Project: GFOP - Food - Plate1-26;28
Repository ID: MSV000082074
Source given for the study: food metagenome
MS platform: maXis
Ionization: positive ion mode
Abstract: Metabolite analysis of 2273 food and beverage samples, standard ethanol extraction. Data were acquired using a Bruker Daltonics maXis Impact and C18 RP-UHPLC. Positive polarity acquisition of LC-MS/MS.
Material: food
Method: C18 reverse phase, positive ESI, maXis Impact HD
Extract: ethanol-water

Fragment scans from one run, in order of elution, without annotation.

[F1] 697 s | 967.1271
89.0596(1)
133.0831(1)
269.2491(1)
283.2612(6)
284.2637(1)
297.2777(5)
298.2813(1)
311.2899(2)
481.2599(1)
525.2869(1)
879.5860(1)
884.5687(1)
885.0815(1)
900.5870(1)
901.0867(1)
922.6125(1)
923.0994(1)
963.6089(1)
964.1277(2)
964.6208(1)
965.1204(1)
965.6201(1)
967.1276(100)

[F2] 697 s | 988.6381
133.0845(1)
221.1385(1)
269.2482(1)
270.2556(1)
283.2624(7)
284.2644(2)
297.2768(7)
298.2811(1)
311.2941(4)
312.2998(1)
525.2826(1)
543.3753(1)
795.5507(1)
806.0325(1)
900.5876(2)
901.0926(3)
901.5933(2)
907.0990(1)
922.6021(1)
923.0964(1)
923.6044(1)
924.0967(1)
944.6077(1)
945.1097(1)
985.6290(1)
986.1404(2)
986.6573(2)
988.6382(100)

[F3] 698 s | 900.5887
89.0614(1)
133.0850(1)
269.2485(1)
283.2624(6)
284.2638(3)
297.2762(6)
298.2826(1)
311.2911(2)
761.5002(1)
783.5186(1)
814.0498(1)
818.5291(1)
819.0361(1)
828.0373(1)
835.5460(1)
857.0597(1)
872.5758(1)
897.5759(6)
898.0825(7)
898.5803(3)
898.6735(1)
898.9057(1)
899.0857(3)
900.5862(100)

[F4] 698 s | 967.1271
133.0839(1)
269.2485(1)
283.2621(5)
284.2635(1)
297.2767(5)
298.2814(1)
311.2940(2)
437.2361(1)
879.0712(2)
879.5786(1)
900.5930(1)
901.0843(1)
901.5883(1)
922.5928(1)
923.1011(1)
923.5955(1)
963.6171(1)
964.1293(1)
964.6353(1)
965.1483(1)
965.6133(1)
967.1277(100)

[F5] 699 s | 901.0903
269.2467(1)
283.2629(5)
284.2657(1)
297.2780(5)
298.2804(1)
311.2933(1)
806.0229(1)
818.5300(1)
819.0436(1)
897.5818(2)
898.0829(2)
898.5856(2)
899.0813(1)
899.5850(2)
901.0889(100)

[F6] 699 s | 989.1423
133.0863(2)
269.2510(2)
270.2536(1)
283.2619(5)
284.2646(1)
297.2772(6)
298.2781(1)
311.2976(1)
312.2913(1)
525.2849(1)
569.3109(1)
900.5791(1)
901.0927(2)
901.5965(3)
902.0860(1)
902.5987(1)
907.5993(1)
922.6061(2)
923.1000(2)
923.5989(1)
944.6249(1)
945.1116(2)
985.6389(1)
986.1407(1)
986.6574(1)
987.1522(1)
987.6341(1)
989.1413(100)

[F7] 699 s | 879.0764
133.0874(1)
269.2484(1)
283.2617(7)
284.2659(1)
297.2768(5)
311.2977(2)
575.5012(1)
796.5250(1)
875.5671(4)
876.0705(3)
876.5681(4)
877.0672(1)
877.5649(2)
879.0755(100)

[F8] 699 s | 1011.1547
133.0841(1)
177.1110(1)
269.2468(2)
270.2462(1)
283.2599(5)
284.2663(2)
297.2782(5)
298.2801(1)
311.2914(1)
525.2921(1)
613.3307(1)
901.0950(1)
922.5952(2)
923.1017(6)
923.6039(6)
924.0994(3)
924.6041(1)
929.5911(1)
944.6140(4)
945.1157(3)
945.6270(2)
966.6176(1)
967.1385(1)
967.6318(1)
1008.1790(1)
1008.6318(1)
1009.1523(1)
1011.1540(100)

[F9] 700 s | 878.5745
133.0822(1)
269.2437(1)
283.2631(5)
284.2643(1)
297.2772(4)
298.2824(1)
311.2968(1)
312.2972(1)
437.2353(1)
575.5005(1)
875.5656(3)
876.0736(2)
876.5706(2)
877.0556(1)
878.5750(100)

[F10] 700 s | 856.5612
283.2609(6)
284.2664(2)
297.2790(6)
298.2779(1)
309.2764(1)
311.2968(1)
481.2473(1)
761.9998(1)
783.5128(1)
784.0089(1)
784.5203(1)
791.0309(1)
827.5313(1)
853.5544(5)
854.0564(5)
854.5554(3)
856.5624(100)

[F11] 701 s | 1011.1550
177.1110(1)
269.2423(1)
283.2621(7)
284.2659(2)
297.2767(6)
298.2814(1)
311.2930(2)
569.3076(1)
739.4961(1)
857.0610(1)
922.5939(3)
923.1028(10)
923.6012(7)
924.1098(5)
924.6130(2)
929.6027(2)
930.5997(1)
944.6168(4)
945.1089(4)
945.6187(4)
946.1262(1)
967.1246(1)
967.6378(1)
999.6538(1)
1008.6191(1)
1008.6572(1)
1009.1710(2)
1011.1538(100)

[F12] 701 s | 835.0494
133.0855(1)
261.1297(1)
269.2439(1)
283.2633(9)
284.2648(3)
297.2774(5)
298.2834(2)
309.2757(1)
311.2914(1)
761.4962(1)
762.0010(1)
762.4977(1)
805.5311(1)
806.0382(1)
806.5217(1)
831.5439(6)
832.0463(5)
832.5435(4)
832.8578(1)
833.0421(1)
833.1934(1)
833.5425(4)
835.0499(100)
